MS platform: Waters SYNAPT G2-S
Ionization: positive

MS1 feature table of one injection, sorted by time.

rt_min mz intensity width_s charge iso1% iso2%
22.38 260.959 1.7e2 10 - - -
22.38 761.231 1.4e2 4 - - -
22.40 182.190 4.8e2 11 - - -
22.40 247.166 2.2e2 34 - - -
22.40 209.173 1.6e2 30 - - -
22.42 103.075 2.8e2 8 - - -
22.42 181.170 2.4e2 15 - - -
22.42 258.998 2.0e2 13 - - -
22.42 637.464 2.0e2 13 - - -
22.42 125.107 1.7e2 18 - - -
22.44 375.211 2.9e2 23 - - -
22.44 753.230 1.4e2 12 - - -
22.45 762.207 2.2e2 10 - - -
22.45 258.279 1.9e2 7 - - -
22.45 536.163 1.8e2 15 - - -
22.45 242.991 1.8e2 18 - - -
22.45 280.979 1.5e2 38 - - -
22.45 715.164 1.4e2 15 1 60 -
22.45 436.942 1.4e2 23 - - -
22.47 685.191 3.8e2 6 - - -
22.47 245.017 2.1e2 6 - - -
22.47 637.965 1.5e2 19 - - -
22.49 799.247 4.9e2 15 - - -
22.49 611.182 3.5e2 15 - - -
22.49 199.181 2.7e2 7 - - -
22.49 244.022 1.7e2 10 - - -
22.49 369.018 1.6e2 19 - - -
22.50 169.133 4.8e2 4 - - -
22.50 760.225 4.8e2 9 - - -
22.50 158.013 4.6e2 27 - - -
22.50 687.201 3.4e2 8 - - -
22.50 180.979 2.6e2 15 - - -
22.50 116.986 2.5e2 13 - - -
22.50 139.123 2.4e2 12 - - -
22.50 367.019 1.8e2 12 - - -
22.50 144.101 1.3e2 25 - - -
22.52 101.950 1.6e2 15 - - -
22.54 326.378 4.8e2 7 - - -
22.54 420.968 2.8e2 9 - - -
22.54 149.023 2.2e2 56 - - -
22.54 209.153 1.8e2 10 - - -
22.54 694.179 1.7e2 23 - - -
22.54 340.986 1.4e2 13 - - -
22.56 286.043 4.3e2 19 - - -
22.56 212.235 2.5e2 6 - - -
22.56 516.538 2.1e2 46 - - -
22.56 101.019 1.7e2 22 - - -
22.56 228.008 1.6e2 23 - - -
22.57 226.179 2.5e2 33 - - -
22.57 308.015 2.5e2 9 - - -
22.57 404.994 2.2e2 32 - - -
22.57 170.131 2.2e2 6 - - -
22.60 258.996 2.4e2 9 - - -
22.60 306.309 1.9e2 9 - - -
22.60 160.044 1.8e2 7 - - -
22.60 663.450 1.8e2 22 - - -
22.60 761.228 1.6e2 9 - - -
22.60 389.013 1.4e2 16 - - -
22.60 681.491 1.4e2 10 2 104 -
22.62 240.003 1.3e2 18 - - -
22.64 761.217 4.5e2 42 - - -
22.64 158.011 4.3e2 19 - - -
22.64 198.975 3.7e2 7 - - -
22.64 429.240 1.5e2 11 - - -
22.65 637.465 2.0e2 5 - - -
22.67 836.234 2.4e2 15 - - -
22.67 278.953 2.1e2 12 - - -
22.67 300.024 1.4e2 12 - - -
22.70 346.309 2.1e2 9 - - -
22.72 610.188 3.0e2 6 - - -
22.72 213.113 2.4e2 35 - - -
22.72 687.208 1.7e2 12 - - -
22.74 611.191 2.1e2 24 - - -
22.74 245.018 1.9e2 8 - - -
22.74 312.361 1.8e2 11 - - -
22.76 123.040 2.3e2 22 - - -
22.76 413.262 1.9e2 16 - - -
22.76 310.198 1.6e2 17 - - -
22.76 383.998 1.5e2 18 - - -
22.76 342.985 1.4e2 4 - - -
22.77 143.038 3.5e2 14 - - -
22.77 414.952 2.2e2 33 - - -
22.77 384.997 1.6e2 12 - - -
22.77 753.239 1.6e2 10 - - -
22.77 335.124 1.3e2 15 - - -
22.79 398.974 3.4e2 44 1 31 -
22.79 663.451 2.2e2 7 - - -
22.81 284.045 4.1e2 18 - - -
22.81 182.998 4.0e2 4 - - -
22.81 615.458 1.6e2 11 - - -
22.81 180.974 1.3e2 5 - - -
22.83 832.227 4.5e2 13 - - -
22.83 800.247 4.3e2 12 - - -
22.83 262.981 3.4e2 20 - - -
22.83 308.012 2.3e2 61 - - -
22.83 260.957 1.8e2 14 - - -
22.83 101.949 1.6e2 14 - - -
22.83 360.954 1.6e2 10 - - -
22.83 268.033 1.3e2 21 - - -
22.84 367.019 3.4e2 16 - - -
